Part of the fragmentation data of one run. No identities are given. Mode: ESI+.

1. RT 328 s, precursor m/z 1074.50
strong (>30%): 114.8901 1005.3917 1046.1465 1052.4777 1055.5955 1059.7932 1060.9706 1062.7445 1064.4678 1067.5006 1069.0449
medium (5-30%): 730.4230 762.4452 1039.2014 1051.5387 1054.8202 1055.7190 1058.4375 1059.4945 1062.8712 1071.5260 1074.4866

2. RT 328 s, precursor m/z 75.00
strong (>30%): 59.0491
medium (5-30%): 53.0006 60.0432 60.0788 61.0381 65.0394 69.0429
weak (<5%): 51.0219 53.0377 55.0539

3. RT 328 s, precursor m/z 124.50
strong (>30%): 58.0653 59.0496 73.0660 118.0868
medium (5-30%): 55.0540 59.0734 65.0387 70.0652 77.0390 84.0450 86.0617 86.0968 87.0436 89.0606 91.0539 92.0507 111.0816 114.0936 115.0427 119.0407 119.0900 121.0314

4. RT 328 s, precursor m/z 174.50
strong (>30%): 135.0439 136.0417 153.0668 159.1148 160.0776
medium (5-30%): 56.0495 61.0101 72.0807 89.0599 91.0533 104.0532 107.0499 108.0455 119.0714 133.0309 146.0654 149.0245 151.0645 151.0976 154.0724 162.1120 165.0623

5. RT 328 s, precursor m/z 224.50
strong (>30%): 91.0521 119.0472 123.0418 136.0741 142.0830 149.0208 163.0378 165.0527 203.0828 205.1562 218.1358 219.1736 222.1091
medium (5-30%): 70.0627 85.0262 93.0680 119.0147 145.1006 147.0420 159.0649 177.1038 220.1791

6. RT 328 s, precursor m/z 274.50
strong (>30%): 149.0220
medium (5-30%): 120.0788 136.0651 137.0444 150.0261 151.0596 152.0582 166.0696 205.0860 254.1597 257.1097 261.0954 262.1640
weak (<5%): 85.0281 195.1099 223.1035 258.1162 269.1113

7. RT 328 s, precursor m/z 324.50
strong (>30%): 194.1019 305.1192 307.0417 319.1328 321.0601
medium (5-30%): 127.0374 151.0607 199.1685 267.1689 297.1622 301.1400 305.1602 307.1317 308.0909 308.1560 309.0508 310.1801 311.1913 313.2260 317.1113 320.1325 321.1192

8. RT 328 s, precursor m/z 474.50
strong (>30%): 341.0157 429.0877 430.0915 445.1239 446.1170 447.1198 456.1464 462.1579
medium (5-30%): 147.0648 207.0325 221.0848 295.1011 324.9871 342.0223 343.0109 369.1247 370.1196 431.0851 448.1175 457.1529 459.1681 463.1576

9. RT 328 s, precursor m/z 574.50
strong (>30%): 112.8932 221.0857 291.0682 305.0823 307.0399 329.0453 355.0616 369.1496 453.3746 551.2263 555.1525 556.2728 557.2175 566.2109 567.2934 570.7664 571.2638
medium (5-30%): 245.0708 445.2414 559.0959 563.2039 564.5453

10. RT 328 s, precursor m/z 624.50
strong (>30%): 355.0722 610.1782 611.1879 612.1841
medium (5-30%): 221.0851 266.9990 281.0543 305.1320 321.0665 355.2808 356.0736 357.0688 497.2050 603.8549 605.4314 606.4733 608.2249 612.2462 613.1771 614.1848 615.3851 618.2512

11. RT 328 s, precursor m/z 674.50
strong (>30%): 221.0818 341.0185 342.0078 356.0705 429.0899 430.0858 651.2390 652.2167 653.2639 654.5793 655.3063 656.2958 664.2360 666.2543 667.2148 667.3065 668.2388 668.7979 669.3145 671.3564
medium (5-30%): 295.0987 670.2928

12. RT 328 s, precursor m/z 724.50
strong (>30%): 579.5418 701.2440 704.0628 706.1666 708.6025 709.0361 710.6420 711.3248 713.2960 714.7224 714.9756 716.1039 716.3549 716.5909 717.3289 718.6636 719.8337 720.3372 721.2766 721.6107 722.3528 722.5969

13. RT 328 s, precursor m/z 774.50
strong (>30%): 749.6738 751.0427 751.3954 756.8286 757.7458 758.2308 759.2158 759.3392 760.2436 762.2366 765.3348 765.6735 766.7017 772.8138
medium (5-30%): 756.6033 759.1055 761.2073 761.2836 762.7260 764.3598 766.0166 769.5901

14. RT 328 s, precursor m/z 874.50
strong (>30%): 577.5092 850.7761 851.7641 852.7769 854.2587 857.3916 859.3950 860.2708 861.7419 862.6624 864.3846 864.8373 865.3398 866.6531 866.7446 867.5763 867.7264 867.8925 871.4741 871.8660 872.5792 872.8425

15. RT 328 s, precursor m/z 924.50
strong (>30%): 900.7734 901.1062 905.0774 905.4056 905.7337 905.8929 906.0692 906.2927 920.0737 920.4056
medium (5-30%): 901.3945 901.4481 902.6569 906.4161 912.3712 913.4362 913.7222 913.9783 917.7179 918.4624 920.7440 922.9918

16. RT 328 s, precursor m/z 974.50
strong (>30%): 951.1425 954.4648 954.7939 955.1094 955.4559 955.7811 968.1282 968.4484 968.7989
medium (5-30%): 828.3634 951.5607 957.4421 959.7794 960.7119 962.0992 962.4257 962.8034 963.4161 964.4421 966.3264 967.1280 969.5230

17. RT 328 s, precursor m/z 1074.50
strong (>30%): 112.8965 1044.5118 1054.6046 1056.1368 1062.4154 1063.4283 1064.8564 1065.6907 1070.3844 1072.2102 1072.3767
medium (5-30%): 1025.3898 1028.5170 1045.3929 1048.1434 1053.8663 1054.3203 1055.1642 1058.4467 1060.6394 1065.4418 1072.1455

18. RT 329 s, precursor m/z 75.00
strong (>30%): 59.0495
medium (5-30%): 53.0030 53.0385 60.0463 61.0408 69.0455 70.0660 72.0434
weak (<5%): 55.0553 60.0818 61.0281 65.0383 72.0811

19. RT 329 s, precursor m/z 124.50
strong (>30%): 58.0654 59.0494 65.0384 118.0874
medium (5-30%): 55.0548 56.0512 59.0720 69.0711 70.0663 73.0658 77.0389 79.0546 81.0705 86.0600 86.0975 89.0594 91.0549 93.0599 107.0781 117.0688 121.0289 122.0971

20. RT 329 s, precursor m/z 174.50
strong (>30%): 135.0451 136.0410 153.0671 159.1137
medium (5-30%): 55.0551 56.0507 72.0813 87.0357 89.0608 91.0565 104.0530 107.0494 108.0460 117.0625 133.0319 146.0671 149.0254 151.0647 151.0982 154.0689 160.0778 162.1128

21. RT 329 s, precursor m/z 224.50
strong (>30%): 85.0266 91.0520 119.0158 119.0482 123.0429 136.0742 147.0433 149.0210 159.0650 163.0382 165.0533 205.1574 217.1059 218.1362 220.1825
medium (5-30%): 130.0655 142.0852 149.0581 177.0529 177.1016 219.1721 222.1097

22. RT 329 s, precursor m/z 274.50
strong (>30%): 149.0235
medium (5-30%): 85.0287 120.0813 136.0665 137.0465 150.0278 151.0615 152.0581 166.0729 175.1176 195.1118 205.0880 261.0962 262.1639
weak (<5%): 84.0451 121.0287 133.0324 252.1622 254.1610

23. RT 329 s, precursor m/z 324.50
strong (>30%): 194.1043 305.1328 319.1355 321.0611
medium (5-30%): 151.0627 173.0442 195.1152 197.9273 257.1343 267.1682 297.1519 301.0864 301.1424 303.1054 305.0853 307.0432 307.1520 311.1247 317.1252 320.1336 321.1161 322.1846

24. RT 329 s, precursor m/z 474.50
strong (>30%): 341.0152 369.1251 429.0847 445.1156 446.1157 456.1471 462.1564
medium (5-30%): 147.0637 207.0290 221.0839 281.0511 295.0972 297.0948 342.0203 343.0136 370.1205 430.0885 431.0769 447.1150 457.1440 460.1681 463.1631

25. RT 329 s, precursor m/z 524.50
strong (>30%): 281.0482 519.1328
medium (5-30%): 147.0637 221.0835 282.0511 283.0471 299.0586 313.0918 326.9613 341.0095 415.0366 416.0393 503.1060 504.1018 505.0933 505.1388 506.3281 511.2480 512.2534 516.2446 520.1411 521.1294

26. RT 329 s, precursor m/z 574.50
strong (>30%): 226.0814 271.1542 281.0617 305.0901 307.0392 320.0959 445.2580 500.1212 535.4854 551.2086 551.4961 552.2249 552.2876 552.5201 555.2422 556.2909 557.2665 558.3179 562.2849 567.1351 567.3187 571.2557

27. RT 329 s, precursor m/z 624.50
strong (>30%): 355.0685 610.1796 611.1806 612.1880
medium (5-30%): 221.0837 266.9998 281.0562 323.1568 356.0710 357.0701 371.1086 497.2132 498.1814 578.1044 603.1539 603.2926 613.1797 614.1785 614.2488 615.1858 618.2932 618.5179

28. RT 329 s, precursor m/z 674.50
strong (>30%): 295.0951 341.0157 429.0817 640.2305 651.2338 654.2194 655.4899 657.2359 657.3832 660.2531 661.6146 662.3024 665.2885 665.8204 666.7474 667.2009 667.3116 668.2505 668.8030 669.0421 669.3086 669.5352

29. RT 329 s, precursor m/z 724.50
strong (>30%): 467.3600 516.0869 551.5214 572.1944 617.1980 701.2641 701.7112 705.1796 706.6655 707.2163 708.6512 709.6983 710.3242 710.6074 711.3660 712.3154 712.6296 712.6816 716.3380 716.8557 718.7714 721.6356

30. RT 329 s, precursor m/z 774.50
strong (>30%): 281.0497 429.0849 465.3680 493.3795 577.5151 751.3494 751.6932 754.0764 758.2321 758.6166 759.2325 760.1938 761.1830 761.2288 762.1642 764.6763 765.3345 765.6542 766.3550 767.6749 768.7164 772.6761

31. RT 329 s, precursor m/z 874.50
strong (>30%): 112.8956 551.4974 577.5077 850.7700 851.7919 854.4086 854.4338 855.4155 856.6128 856.8939 860.3285 860.4113 864.1270 865.7800 866.1100 866.6777 866.8334 868.3951 870.2402 870.8735 871.9858 872.8626

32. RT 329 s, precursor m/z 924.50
strong (>30%): 901.0944 903.2288 903.8192 904.3799 905.0722 905.4070 905.7485 906.0768 906.3991 908.2245 909.2548 911.3909 912.7347 913.0674 914.3858 918.7390 919.0942 920.7361 921.7495 921.9854
medium (5-30%): 906.2596 910.2077

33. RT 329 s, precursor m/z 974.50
strong (>30%): 954.4559 954.7909 955.1305 958.0306 962.4462 967.4407 968.1138 968.4581 971.0183
medium (5-30%): 952.1147 955.4676 955.7932 958.7285 959.7504 962.7781 963.1362 963.4366 967.7759 968.9599 969.1206 970.3847 971.9955

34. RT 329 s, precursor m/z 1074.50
strong (>30%): 1061.1909 1066.0914 1068.1172 1068.4720 1068.8969
medium (5-30%): 112.8961 516.0952 846.3641 998.5296 1016.5406 1041.3190 1049.1034 1053.6624 1053.8960 1054.1849 1057.4265 1058.8093 1064.8376 1066.8478 1067.0461 1067.4153 1069.7373

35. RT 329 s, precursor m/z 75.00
strong (>30%): 59.0486
medium (5-30%): 51.0237 53.0007 58.9978 60.0443 60.0776 61.0346 65.0388 69.0434 70.0644 73.0633
weak (<5%): 53.0391 54.0024 72.0803

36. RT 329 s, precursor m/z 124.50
strong (>30%): 58.0649 59.0492 73.0626 118.0857
medium (5-30%): 55.0534 59.0713 65.0377 69.0692 70.0641 77.0376 79.0535 84.0437 86.0600 86.0934 91.0539 93.0553 111.0909 114.0636 117.0710 119.0330 119.0902 121.0292

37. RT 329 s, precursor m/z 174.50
strong (>30%): 135.0424 136.0377 151.0942 153.0637 159.1112 160.0755
medium (5-30%): 72.0800 89.0588 93.0555 107.0459 108.0438 113.1026 119.0659 133.0285 133.0854 143.0798 145.0693 146.0645 149.0212 154.0695 162.1091 171.1101

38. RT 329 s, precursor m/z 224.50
strong (>30%): 85.0272 91.0534 119.0490 123.0430 136.0762 142.0840 149.0247 149.0597 159.0658 163.0390 165.0550 205.1575 214.0927 215.0908 218.1382 219.1772 220.1816 222.1157
medium (5-30%): 93.0681 119.0149 119.0842 177.1006

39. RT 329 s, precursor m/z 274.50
strong (>30%): 149.0235
medium (5-30%): 85.0279 120.0792 136.0657 137.0463 150.0273 151.0611 166.0714 195.1139 205.0861 261.0990
weak (<5%): 84.0428 121.0255 150.0579 152.0603 257.1101 262.1667

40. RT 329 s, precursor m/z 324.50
strong (>30%): 319.1404 321.0611
medium (5-30%): 151.0628 173.0421 194.1033 283.1194 297.1543 301.2269 303.1123 305.1479 306.1472 307.0483 307.1367 311.1362 313.0832 315.1306 316.1445 317.1102 320.1406 321.1163 322.0680 322.1285

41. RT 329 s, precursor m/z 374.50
strong (>30%): 73.0467 149.0233 266.9973 355.0676 356.0685 357.0739 365.1356 367.1498 371.1029 372.1061
medium (5-30%): 129.0545 199.9238 230.0836 267.9929 268.9951 281.0517 351.1270 351.9362 353.1273 363.1595 367.3222 371.0034

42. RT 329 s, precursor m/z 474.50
strong (>30%): 147.0633 207.0311 221.0811 341.0139 342.0186 429.0874 430.0919 445.1187 446.1183 447.1195 456.1506 462.1587
medium (5-30%): 281.0489 295.1023 343.0175 369.1189 431.0809 457.1580 458.2716 459.1702 465.1553 471.2131

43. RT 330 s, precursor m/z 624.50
strong (>30%): 221.0829 281.0515 355.0699 610.1822 611.1855 612.1919
medium (5-30%): 73.0471 112.8966 147.0652 222.0854 267.0030 267.9922 283.0534 323.1599 356.0688 357.0705 371.8887 400.9749 600.3005 601.2686 613.1776 619.2767

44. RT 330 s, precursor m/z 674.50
strong (>30%): 221.0806 341.0180 355.0688 383.3106 393.3084 429.0884 430.0799 651.2476 652.2590 653.1166 656.1948 657.1370 657.2519 657.3497 658.5176 659.3184 662.3049 666.3088 667.2893 669.0518 672.3259 672.5715

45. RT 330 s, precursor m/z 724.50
strong (>30%): 112.8947 114.8918 516.0856 665.6309 697.3113 701.1951 702.3083 703.2908 706.3017 706.9846 708.2469 708.3446 712.3560 714.1371 716.0988 716.3480 718.3285 719.3925 721.3802 721.5948 721.8491 722.3426

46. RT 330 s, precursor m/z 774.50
strong (>30%): 758.2224 758.6282 759.2185 760.2250 766.0081 767.3222
medium (5-30%): 112.8942 281.0527 429.0867 752.0112 759.6827 763.6074 764.1304 764.2592 764.7986 765.6502 766.6743 768.3210 768.3993 769.1141 770.0365 770.2422

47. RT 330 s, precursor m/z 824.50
strong (>30%): 803.6027 809.6993 810.6463 810.8964 811.1446 811.3837 816.4030 816.6411 818.3420 820.6261 820.8951 821.1489 821.3973 821.6470 821.9100
medium (5-30%): 112.8943 575.5199 806.7003 808.6990 811.6557 822.1256 822.7408

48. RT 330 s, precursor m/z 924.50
strong (>30%): 900.7753 901.1047 904.0403 905.0791 905.4088 905.7455 906.3038 906.4144 908.2349 908.2914 908.8278 910.5353 910.8323 911.1027 911.6995 912.7488 917.7133 919.3973 921.9833
medium (5-30%): 920.8475 921.4476 922.3995

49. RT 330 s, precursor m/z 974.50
strong (>30%): 954.4564 954.7812 955.1277 955.4534 961.0590 962.4648 968.4677 968.7966 969.4396
medium (5-30%): 962.0355 962.3509 963.1078 963.4627 963.6656 964.2619 965.4727 967.3926 968.0634 968.1345 969.1433 971.6232 972.3252

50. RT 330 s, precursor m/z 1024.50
strong (>30%): 842.3386 977.4009 1011.8363 1012.1674 1016.4430 1018.4776 1018.7661 1020.3298
medium (5-30%): 114.8914 967.5757 980.6708 985.3509 1003.9992 1004.5452 1009.4548 1012.0295 1012.4563 1014.1736 1014.4255 1015.4197 1022.3934 1022.4901

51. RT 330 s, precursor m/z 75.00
strong (>30%): 59.0511
medium (5-30%): 53.0020 53.0384 55.0540 60.0471 61.0354 69.0445 70.0660 72.0788

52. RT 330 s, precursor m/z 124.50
strong (>30%): 58.0642 118.0852
medium (5-30%): 55.0547 59.0477 59.0715 61.0301 65.0381 70.0629 72.0796 73.0625 79.0531 86.0583 86.0931 87.0407 89.0563 91.0524 93.0592 113.0587 114.0671 115.0370 121.0292 122.0930

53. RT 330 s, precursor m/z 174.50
strong (>30%): 135.0422 136.0387 151.0941 153.0641 159.1124 160.0747
medium (5-30%): 56.0474 72.0801 87.0425 89.0576 104.0518 107.0483 115.0545 133.0287 149.0194 151.0606 154.0672 162.1101 163.0369 170.0948 171.1118 172.1070

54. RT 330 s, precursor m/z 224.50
strong (>30%): 69.0673 85.0279 91.0523 93.0684 119.0479 123.0435 136.0744 142.0872 149.0222 159.0632 163.0363 165.0522 177.0535 177.1065 203.0869 205.1588 211.1084 215.0875 218.1379 220.1830 222.1179
medium (5-30%): 207.0349

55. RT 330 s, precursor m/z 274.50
strong (>30%): 149.0238
medium (5-30%): 120.0811 137.0473 150.0265 151.0614 166.0731 205.0883 261.0930 262.1693
weak (<5%): 85.0280 136.0668 150.0579 195.1140 257.1084

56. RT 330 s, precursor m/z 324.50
strong (>30%): 307.0429 319.1400 321.0623
medium (5-30%): 151.0627 173.0411 187.0853 188.0530 194.1050 267.1749 279.1214 297.1611 301.0911 301.1436 305.0854 305.1328 310.1818 311.1409 311.1767 317.1217 320.1470 321.1199 322.1278

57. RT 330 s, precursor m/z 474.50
strong (>30%): 341.0145 342.0179 369.1209 429.0936 445.1230 446.1203 456.1510
medium (5-30%): 147.0645 207.0329 221.0866 223.0840 281.0593 295.1040 343.0107 370.1218 430.0909 431.0910 447.1173 458.1471 459.1738 462.1543 463.1476

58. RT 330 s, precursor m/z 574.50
strong (>30%): 112.8934 221.0800 259.1735 281.0256 286.1359 305.1007 370.1147 371.1941 500.0941 516.0787 536.2054 551.2274 551.5074 552.2272 553.5057 554.4364 556.2734 557.0731 563.3417 565.2223 567.2689 572.4830

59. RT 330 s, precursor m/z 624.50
strong (>30%): 355.0668 610.1866 611.1768 613.1674
medium (5-30%): 112.8929 221.0812 222.0882 281.0477 320.0935 321.0561 323.1487 356.0687 357.0667 358.0673 484.1433 603.2686 610.2709 612.1712 613.2643 614.1639 614.3243 618.2701

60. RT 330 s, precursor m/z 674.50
strong (>30%): 112.8926 341.0186 343.0192 355.0697 429.0914 430.0979 431.0961 634.2236 651.2320 652.2498 653.3033 654.2927 655.2865 655.3347 655.7773 657.3118 666.1511 666.2969 667.2159 669.2894
medium (5-30%): 342.0259 356.0765

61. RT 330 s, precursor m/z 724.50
strong (>30%): 112.8937 286.1430 500.1180 551.4875 579.5408 701.3156 704.0807 707.8539 709.3701 716.3595
medium (5-30%): 496.7948 521.8823 565.5245 568.0798 606.6889 655.3010 691.3638 709.7011 710.4763 712.2391 719.6604 720.3522

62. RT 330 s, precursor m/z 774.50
strong (>30%): 750.9915 757.3499 758.2126 758.3677 759.2352 760.2084 762.2138 764.6174 766.6833 768.6409 772.3448
medium (5-30%): 281.0474 523.4671 755.3578 757.5928 760.1060 761.2288 763.6688 765.6721 769.3693 770.1474 770.3176

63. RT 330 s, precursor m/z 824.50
strong (>30%): 577.5110 803.0182 803.3729 803.8859 805.7087 808.0292 810.2368 810.6290 810.7031 810.9095 811.1425 820.6318 820.8848 821.1404 821.3926 821.6500 822.3787 822.7226
medium (5-30%): 808.3807 811.4056 815.3883 819.9697

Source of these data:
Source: Homo sapiens
MS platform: TripleTOF 5600+
Clinical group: NASH with hepatocellular carcinoma
Material: serum
Method: SWATH positive mode
Study: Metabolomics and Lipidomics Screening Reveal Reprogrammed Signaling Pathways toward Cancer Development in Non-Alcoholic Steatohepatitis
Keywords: NASH, HCC, Cancer, Metabolomics
